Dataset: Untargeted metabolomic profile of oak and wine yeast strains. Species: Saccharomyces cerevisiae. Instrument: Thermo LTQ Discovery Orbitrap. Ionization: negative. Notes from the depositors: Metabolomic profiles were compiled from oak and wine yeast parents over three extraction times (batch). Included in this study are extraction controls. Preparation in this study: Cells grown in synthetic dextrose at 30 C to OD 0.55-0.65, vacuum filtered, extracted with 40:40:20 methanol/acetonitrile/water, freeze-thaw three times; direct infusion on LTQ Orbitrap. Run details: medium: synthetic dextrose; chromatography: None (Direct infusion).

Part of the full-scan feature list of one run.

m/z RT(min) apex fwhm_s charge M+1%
163.975 0.47 9.6e4 4 - -
195.608 0.47 6.4e4 4 - -
78.959 0.47 3.5e4 4 - -
138.942 0.47 3.0e4 6 - -
164.007 0.48 8.8e4 7 - -
699.662 0.48 4.7e4 9 - -
72.901 0.48 4.6e4 4 - -
656.092 0.49 3.6e5 6 - -
656.011 0.49 3.1e5 3 2 53
164.011 0.49 9.5e4 7 - -
163.997 0.49 9.5e4 9 - -
164.085 0.49 8.1e4 2 - -
72.890 0.49 7.0e4 8 - -
164.075 0.49 6.9e4 5 - -
164.003 0.49 6.8e4 11 - -
72.895 0.49 5.7e4 8 - -
656.050 0.50 5.2e5 2 - -
656.206 0.50 3.3e5 3 - -
164.015 0.50 9.3e4 5 - -
164.034 0.50 9.1e4 5 - -
164.049 0.50 8.5e4 3 - -
164.037 0.50 8.0e4 4 - -
72.905 0.50 6.4e4 6 - -
164.053 0.50 5.7e4 4 - -
72.899 0.50 5.1e4 7 - -
72.898 0.50 4.9e4 7 - -
679.643 0.50 4.0e4 4 - -
72.932 0.50 3.7e4 3 - -
129.019 0.50 2.6e4 4 - -
103.040 0.51 1.2e6 17 - -
656.214 0.51 4.3e5 5 - -
656.387 0.51 2.3e5 2 - -
656.611 0.51 8.1e4 3 - -
72.913 0.51 6.0e4 5 - -
72.935 0.51 5.8e4 2 - -
164.092 0.51 5.5e4 2 - -
72.929 0.51 4.0e4 5 - -
656.072 0.51 3.9e5 6 - -
656.172 0.51 2.7e5 5 3 60
72.896 0.51 8.0e4 2 - -
72.893 0.51 7.0e4 9 - -
72.913 0.51 4.4e4 6 - -
395.247 0.51 3.7e4 6 - -
139.017 0.51 2.9e4 5 - -
81.654 0.51 2.3e4 8 - -
656.556 0.52 1.0e5 4 - -
164.018 0.52 6.9e4 15 - -
164.043 0.52 6.9e4 8 - -
164.023 0.52 6.8e4 5 - -
72.916 0.52 6.5e4 5 - -
72.903 0.52 6.5e4 4 - -
164.079 0.52 5.1e4 7 - -
72.918 0.52 3.8e4 7 - -
163.991 0.53 8.8e4 7 - -
164.000 0.53 6.0e4 8 - -
72.907 0.53 4.9e4 3 - -
326.638 0.54 5.8e4 6 - -
655.500 0.55 2.1e5 2 - -
163.948 0.55 5.4e4 3 - -
655.985 0.55 4.6e5 9 - -
163.988 0.55 9.7e4 4 - -
163.970 0.55 9.6e4 10 - -
163.929 0.56 8.3e4 4 - -
163.885 0.56 7.3e4 3 - -
203.093 0.56 2.8e4 5 - -
655.568 0.57 3.2e5 5 - -
656.049 0.57 1.9e5 5 - -
655.656 0.57 1.6e5 5 2 99
163.962 0.57 8.8e4 15 - -
163.895 0.57 7.7e4 4 - -
72.868 0.57 6.6e4 11 - -
308.198 0.57 3.2e4 5 - -
164.065 0.58 7.9e4 8 - -
699.663 0.58 4.0e4 4 - -
196.318 0.58 2.8e4 9 - -
655.414 0.59 3.6e5 4 - -
163.877 0.59 9.8e4 5 - -
72.824 0.59 6.8e4 2 - -
72.815 0.59 3.9e4 11 - -
72.806 0.59 3.3e4 5 - -
655.816 0.59 3.1e5 3 - -
655.220 0.59 1.8e5 7 - -
163.912 0.59 9.3e4 4 - -
163.904 0.59 7.5e4 8 - -
163.933 0.59 7.0e4 9 - -
163.826 0.59 4.8e4 4 - -
321.195 0.59 3.5e4 3 - -
163.945 0.60 1.2e5 4 - -
72.846 0.60 7.0e4 3 - -
655.641 0.61 2.3e5 6 2 83
72.829 0.61 7.9e4 8 - -
72.838 0.61 6.6e4 6 - -
72.819 0.61 5.1e4 4 - -
115.077 0.61 4.4e4 30 - -
356.971 0.61 3.0e4 3 - -
655.260 0.62 2.5e5 3 - -
655.328 0.62 2.1e5 6 - -
163.865 0.62 8.2e4 3 - -
163.861 0.62 7.6e4 11 - -
72.814 0.62 6.8e4 4 - -
